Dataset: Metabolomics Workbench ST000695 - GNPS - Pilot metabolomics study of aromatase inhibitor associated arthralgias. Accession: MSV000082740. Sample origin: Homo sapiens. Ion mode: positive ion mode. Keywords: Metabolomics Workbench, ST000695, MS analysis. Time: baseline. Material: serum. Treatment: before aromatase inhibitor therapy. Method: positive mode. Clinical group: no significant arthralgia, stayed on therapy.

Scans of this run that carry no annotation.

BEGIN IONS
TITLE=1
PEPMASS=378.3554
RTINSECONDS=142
89.0609 43
99.0822 7
151.0974 94
201.0431 10
249.1793 33
250.1895 33
255.2308 11
256.9518 34
274.9746 47
279.0917 138
333.2952 64
361.0417 54
361.3140 13
378.3586 999
END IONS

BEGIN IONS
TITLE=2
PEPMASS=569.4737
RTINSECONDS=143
137.1352 107
184.0750 62
195.0341 331
219.1691 337
237.0788 257
375.3080 265
509.1862 407
509.2076 137
511.3532 515
516.4563 138
524.3793 999
524.4589 209
534.4666 316
569.4724 326
END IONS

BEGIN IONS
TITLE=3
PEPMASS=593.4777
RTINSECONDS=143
195.0394 66
251.2052 21
279.2393 26
280.2398 52
295.2114 17
296.2295 50
317.1850 17
319.1914 17
319.2747 35
340.2466 18
385.3392 26
390.3529 19
391.3599 64
397.3246 26
399.3019 42
399.3153 39
403.3551 62
404.3646 39
446.3466 34
453.1754 41
472.1721 21
473.2619 39
496.0766 29
515.3647 22
522.4420 45
533.3050 38
533.3453 128
538.7766 23
540.4390 64
552.2418 23
557.4612 77
558.4614 439
575.4666 293
576.4645 193
576.5082 55
593.4718 999
END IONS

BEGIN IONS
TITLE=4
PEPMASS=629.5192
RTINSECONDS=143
89.0605 152
133.0856 341
134.0887 85
177.1116 196
178.1142 69
221.1387 61
265.1667 64
327.1979 44
371.2308 44
415.2530 737
416.2580 999
612.4754 250
END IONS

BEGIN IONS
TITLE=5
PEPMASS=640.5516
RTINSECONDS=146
104.1067 16
263.2378 29
279.2315 122
281.2446 21
282.0095 24
296.0175 23
297.2445 41
315.2491 23
328.3198 33
341.3058 11
391.3636 28
435.3353 23
489.1817 41
506.3488 13
506.3706 20
513.8033 20
514.3185 11
523.4532 14
524.2708 56
524.3754 17
525.3727 109
541.4555 14
543.3486 193
543.8499 45
559.4702 123
577.4847 211
580.2937 195
595.4754 34
595.4990 63
598.2867 10
605.5199 10
623.2533 20
623.3017 61
623.3915 17
638.5161 18
640.5535 999
END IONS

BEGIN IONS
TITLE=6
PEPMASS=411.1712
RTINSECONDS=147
149.0264 42
195.0399 59
217.0182 999
327.0779 252
369.1295 194
411.1749 266
END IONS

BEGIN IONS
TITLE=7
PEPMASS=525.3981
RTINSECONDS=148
86.0976 41
104.1079 234
105.1112 59
125.0002 59
184.0739 999
185.0768 261
342.3101 57
507.3666 498
523.6961 43
END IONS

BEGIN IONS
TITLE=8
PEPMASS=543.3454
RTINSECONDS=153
59.0644 7
104.1078 75
162.9420 6
184.0726 6
195.0267 11
236.9780 7
240.1011 9
254.9897 12
265.1757 8
296.0611 9
319.2258 21
321.2134 11
321.2380 10
323.2292 17
328.3256 5
329.2046 36
330.2074 16
341.3057 14
341.3146 6
346.0150 7
373.2025 13
403.2145 8
423.2063 8
447.2176 10
447.2879 14
459.2167 45
472.4205 18
483.2038 31
503.2218 26
506.2979 43
506.3593 123
508.4513 6
513.8044 32
513.8358 11
526.4442 7
543.3477 999
END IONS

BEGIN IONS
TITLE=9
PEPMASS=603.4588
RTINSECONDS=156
321.2114 999
323.2757 34
339.2201 204
601.5471 43
END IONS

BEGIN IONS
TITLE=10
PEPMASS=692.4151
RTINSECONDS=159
119.0876 99
259.1698 41
295.1178 43
337.0299 79
393.0849 120
469.1208 114
485.2674 30
525.1805 276
541.3140 38
545.2578 75
563.2618 161
579.3926 33
581.2394 379
632.4281 54
637.3023 193
675.3880 999
675.4674 31
692.4216 474
END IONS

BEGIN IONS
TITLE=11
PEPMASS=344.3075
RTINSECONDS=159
58.0689 51
133.0845 16
152.0661 9
153.0715 11
215.0231 31
233.0265 13
251.0460 28
268.0550 12
268.3023 172
327.0056 10
327.0835 278
344.3104 999
END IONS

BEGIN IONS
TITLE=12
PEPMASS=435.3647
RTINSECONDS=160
89.0658 31
133.0884 188
136.0853 76
239.1512 913
435.3605 999
END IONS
